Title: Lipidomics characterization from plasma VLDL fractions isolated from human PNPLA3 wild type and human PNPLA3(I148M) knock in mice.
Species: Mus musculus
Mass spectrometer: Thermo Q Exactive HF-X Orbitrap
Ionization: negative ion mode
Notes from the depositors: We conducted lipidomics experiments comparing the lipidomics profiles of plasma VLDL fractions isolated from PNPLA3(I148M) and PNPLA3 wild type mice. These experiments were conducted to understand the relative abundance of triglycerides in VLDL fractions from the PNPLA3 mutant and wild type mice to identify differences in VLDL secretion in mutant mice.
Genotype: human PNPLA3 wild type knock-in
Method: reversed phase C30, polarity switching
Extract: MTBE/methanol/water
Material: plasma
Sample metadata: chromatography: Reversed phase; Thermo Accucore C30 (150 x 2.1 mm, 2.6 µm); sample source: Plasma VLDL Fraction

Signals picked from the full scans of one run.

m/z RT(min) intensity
709.6481 12.25 6.8e5
472.9360 12.25 3.7e5
344.9795 12.27 8.4e5
536.8643 12.27 5.0e5
556.8707 12.27 3.3e5
458.8948 12.27 3.0e5
522.9101 12.27 2.8e5
516.9190 12.28 8.4e5
506.8975 12.28 7.5e5
293.1764 12.28 5.2e5
482.9579 12.28 4.8e5
876.5782 12.28 3.3e5
456.8980 12.28 3.3e5
490.8590 12.28 3.0e5
518.9160 12.30 1.0e6
514.9218 12.30 3.7e5
542.8558 12.30 2.6e5
504.9007 12.31 1.1e6
550.8805 12.31 6.6e5
554.8741 12.31 6.4e5
586.8381 12.31 3.7e5
584.8412 12.31 2.5e5
494.8530 12.31 2.4e5
781.6335 12.31 2.4e5
782.6399 12.33 5.0e6
312.0430 12.33 1.6e6
396.8914 12.33 1.3e6
502.9035 12.33 9.5e5
384.9359 12.33 5.1e5
456.9606 12.33 4.7e5
371.1190 12.33 4.4e5
588.8358 12.33 3.2e5
850.6270 12.33 2.9e5
572.8223 12.33 2.4e5
372.1141 12.33 2.3e5
342.0535 12.33 2.2e5
248.9616 12.34 4.4e6
280.9400 12.34 9.7e5
248.9001 12.34 9.4e5
383.0801 12.34 8.0e5
470.9393 12.34 6.7e5
357.0648 12.34 2.9e5
460.8920 12.34 2.5e5
426.9683 12.36 1.4e6
492.8563 12.36 3.4e5
330.1120 12.36 2.3e5
813.5992 12.36 2.2e5
226.9785 12.37 8.9e5
538.8612 12.37 7.3e5
520.9127 12.37 6.6e5
740.5484 12.38 7.7e6
552.8773 12.38 8.5e5
468.9421 12.38 6.6e5
739.5418 12.38 4.4e5
500.9066 12.38 3.8e5
508.8943 12.38 3.1e5
548.8832 12.38 3.0e5
808.5360 12.38 2.9e5
484.9551 12.40 4.6e5
466.9450 12.40 2.9e5
506.8719 12.40 2.6e5
505.9037 12.40 2.2e5
762.5101 12.49 6.4e5
620.8650 12.49 2.6e5
249.0498 12.55 6.1e5
826.5628 12.58 7.0e6
248.9422 12.58 3.2e5
894.5504 12.61 3.5e5
852.5781 12.65 9.0e5
248.8979 12.65 6.6e5
212.9107 12.68 5.6e5
249.0497 12.74 5.9e5
604.8520 12.79 2.5e5
618.8682 12.79 2.5e5
802.5625 12.80 1.3e7
870.5499 12.83 6.7e5
606.8495 12.86 2.8e5
828.5780 12.90 1.0e6
249.0461 12.90 8.5e5
738.5100 12.90 2.9e5
231.9317 12.92 1.9e6
212.9107 12.92 1.1e6
248.9421 12.92 3.1e5
249.0073 12.92 2.8e5
622.8621 12.92 2.2e5
249.0021 12.98 3.0e5
356.9014 13.10 3.9e5
248.9000 13.11 8.0e5
348.8700 13.11 6.9e5
352.8542 13.11 5.1e5
249.0507 13.11 4.1e5
233.9309 13.11 3.0e5
249.0428 13.15 6.9e5
865.5938 13.17 1.1e6
248.8963 13.17 3.8e5
933.5818 13.17 3.6e5
552.8777 13.17 2.5e5
797.6063 13.18 2.9e7
796.6002 13.18 1.8e6
538.8612 13.18 3.0e5
468.9423 13.18 3.0e5
570.8909 13.20 2.9e5
470.9394 13.20 2.8e5
506.8973 13.20 2.7e5
737.5843 13.20 2.6e5
885.5519 13.21 1.0e6
584.9066 13.21 2.6e5
572.8882 13.23 3.4e5
343.1240 13.23 2.5e5
330.1122 13.23 2.4e5
244.1138 13.23 2.3e5
426.9683 13.24 8.4e5
828.5783 13.24 6.8e5
586.9037 13.26 3.2e5
560.8768 13.26 3.0e5
574.8851 13.26 2.3e5
249.0465 13.36 8.1e5
248.8966 13.36 4.2e5
248.9407 13.36 3.4e5
248.9008 13.45 8.6e5
248.9447 13.45 2.7e5
709.5537 13.51 2.1e6
249.0422 13.52 6.8e5
248.9043 13.58 7.8e5
249.0492 13.67 6.7e5
663.5696 13.81 3.2e5
249.0454 13.83 8.6e5
296.9821 13.83 2.7e5
248.9050 13.87 5.8e5
337.9064 13.91 2.5e5
539.7882 13.94 3.2e6
500.7854 13.94 2.4e6
231.9317 13.94 2.0e6
557.8344 13.94 1.5e6
511.7931 13.94 1.5e6
352.8542 13.94 1.4e6
469.7818 13.94 1.2e6
346.8723 13.94 1.1e6
502.7804 13.94 8.4e5
537.7930 13.94 5.5e5
348.8597 13.94 4.9e5
498.7873 13.94 4.7e5
390.8708 13.94 2.9e5
225.8971 13.94 2.8e5
248.9584 13.95 9.3e5
248.8972 13.95 5.9e5
248.9407 13.95 3.5e5
248.9494 13.95 2.6e5
878.5939 13.97 1.5e6
249.0488 14.00 7.1e5
778.5622 14.02 5.7e5
775.5991 14.02 2.4e5
804.5781 14.12 4.6e6
872.5655 14.15 2.5e5
249.0456 14.18 8.1e5
806.5846 14.18 6.6e5
790.5409 14.26 2.7e5
225.8970 14.31 2.3e5
249.0502 14.35 4.5e5
922.5815 14.37 2.6e5
854.5938 14.38 4.5e6
248.9011 14.38 8.1e5
212.9106 14.38 8.0e5
248.9410 14.40 3.3e5
249.0430 14.41 6.6e5
231.9317 14.47 2.0e6
225.8971 14.47 3.7e5
299.9192 14.47 3.0e5
236.9299 14.47 2.5e5
249.0068 14.48 2.6e5
1027.8684 14.50 2.6e6
1095.8557 14.50 3.8e5
1007.8992 14.54 3.8e5
500.7853 14.57 2.3e6
898.5818 14.60 3.0e5
249.0017 14.60 2.3e5
830.5939 14.62 4.9e6
766.5408 14.66 5.1e5
248.9048 14.69 6.6e5
249.0020 14.87 3.1e5
742.5411 14.87 2.5e5
352.8542 14.88 4.4e5
249.0496 15.02 6.1e5
249.0061 15.02 3.4e5
348.8596 15.03 5.7e5
299.9193 15.03 2.6e5
856.6092 15.06 4.5e5
248.9014 15.08 8.2e5
249.0455 15.11 8.5e5
248.8980 15.15 7.1e5
248.9448 15.15 3.5e5
249.0420 15.17 5.3e5
352.8543 15.21 5.1e5
249.0500 15.30 4.8e5
249.0451 15.36 9.2e5
248.9450 15.39 2.9e5
249.0492 15.45 5.8e5
235.9262 15.54 5.1e6
231.9317 15.54 2.5e6
352.8542 15.54 1.7e6
